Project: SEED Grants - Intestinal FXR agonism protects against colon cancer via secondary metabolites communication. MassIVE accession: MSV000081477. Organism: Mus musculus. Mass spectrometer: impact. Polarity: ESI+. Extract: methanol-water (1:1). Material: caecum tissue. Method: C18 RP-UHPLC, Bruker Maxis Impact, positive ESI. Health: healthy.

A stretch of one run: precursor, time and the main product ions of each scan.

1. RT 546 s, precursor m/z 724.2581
101.0738 104
168.0995 42
177.0074 52
190.9045 48
240.0757 42
253.1399 41
287.0509 42
303.8207 59
321.1355 50
404.1583 41
418.1241 41
549.2288 42
582.5418 67
644.7180 42
667.2095 70
668.2178 41
683.2279 999
684.2367 319
685.2303 515
686.2312 166
707.5015 42

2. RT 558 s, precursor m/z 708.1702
223.0686 109
224.0672 128
225.0650 156
226.0394 94
266.9949 91
268.9901 118
286.0070 111
299.0724 116
300.0640 187
301.0535 157
302.0510 86
355.0689 189
356.0697 149
357.0488 123
357.0772 173
358.0639 220
359.0251 94
360.0291 90
361.0321 110
374.0874 160
704.9629 87
708.1726 999

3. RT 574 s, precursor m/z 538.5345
174.0361 8
184.8849 10
220.1184 9
240.2716 8
252.2662 11
253.2496 8
264.2716 14
270.2788 27
282.2783 164
283.2831 26
284.2950 50
300.2890 89
301.2936 12
387.2408 7
493.5113 7
520.2498 7
522.5131 7
535.4399 8
538.5330 999

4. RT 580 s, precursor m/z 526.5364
116.9984 33
135.1193 40
201.0005 30
207.9021 34
213.0244 35
229.0471 30
233.1115 28
240.2702 34
244.2059 29
268.2994 35
272.9960 35
280.9232 27
357.0359 34
363.0956 37
381.3248 36
461.8172 35
469.3187 28
470.3220 39
524.5104 34
526.5334 999

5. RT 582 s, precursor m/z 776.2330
167.0561 123
223.0631 383
224.0638 65
225.0437 129
281.0498 119
285.0081 254
297.0791 154
299.0604 521
300.0589 90
303.0204 84
341.0160 141
355.0689 999
356.0697 301
357.0659 100
359.0286 404
360.0266 103
371.0975 237
372.1019 100
373.0891 128
429.0855 338
430.0864 82
445.1210 84

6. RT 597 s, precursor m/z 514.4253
101.0576 48
128.0546 53
166.0859 69
177.0704 58
179.9004 55
207.0723 64
246.0782 52
253.2705 50
265.2668 100
268.8076 54
397.7980 66
496.4068 79
497.2357 55
512.5159 296
514.4233 999

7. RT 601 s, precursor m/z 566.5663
101.0679 39
140.0672 42
190.9003 31
231.9665 39
251.2386 29
257.0363 32
265.1471 33
268.8135 34
269.0520 38
270.2711 28
282.2927 35
285.1792 33
291.2108 31
300.3074 31
310.3075 42
425.1844 32
438.3445 44
497.3565 70
566.5627 999

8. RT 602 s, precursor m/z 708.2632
433.1234 52
651.2018 86
653.1979 53
667.2358 999
667.7308 45
668.2361 465
669.2373 603
670.2344 144
671.2153 55
685.2467 108
708.2587 75

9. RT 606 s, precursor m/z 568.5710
123.0902 60
125.0734 68
176.0856 54
184.8914 90
198.2188 63
252.2705 91
264.2715 86
282.2785 313
283.2799 118
284.2926 62
292.2992 73
298.3102 62
300.2942 277
301.2987 65
309.3217 66
310.3093 235
312.3243 71
313.2713 60
328.3176 280
532.5462 80
566.5646 999
568.5673 217

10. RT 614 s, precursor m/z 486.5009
119.0103 37
162.0473 30
184.8917 41
200.0827 29
216.9269 36
256.8853 35
284.8134 63
316.7963 37
322.2463 31
324.0003 29
484.4840 106
486.5031 999

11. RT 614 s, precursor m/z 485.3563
101.0584 167
119.0090 379
121.0998 217
135.9678 150
166.1688 148
175.0342 298
176.0620 165
185.0805 169
213.1329 152
249.0619 177
257.9829 150
269.0039 200
318.8169 175
380.0755 190
411.3245 171
485.3550 999

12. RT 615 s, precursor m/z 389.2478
124.0835 74
135.0781 53
150.9579 58
153.0647 82
159.1145 55
173.0856 69
238.9022 61
265.0238 60
387.1294 66
387.2354 332
389.2511 999
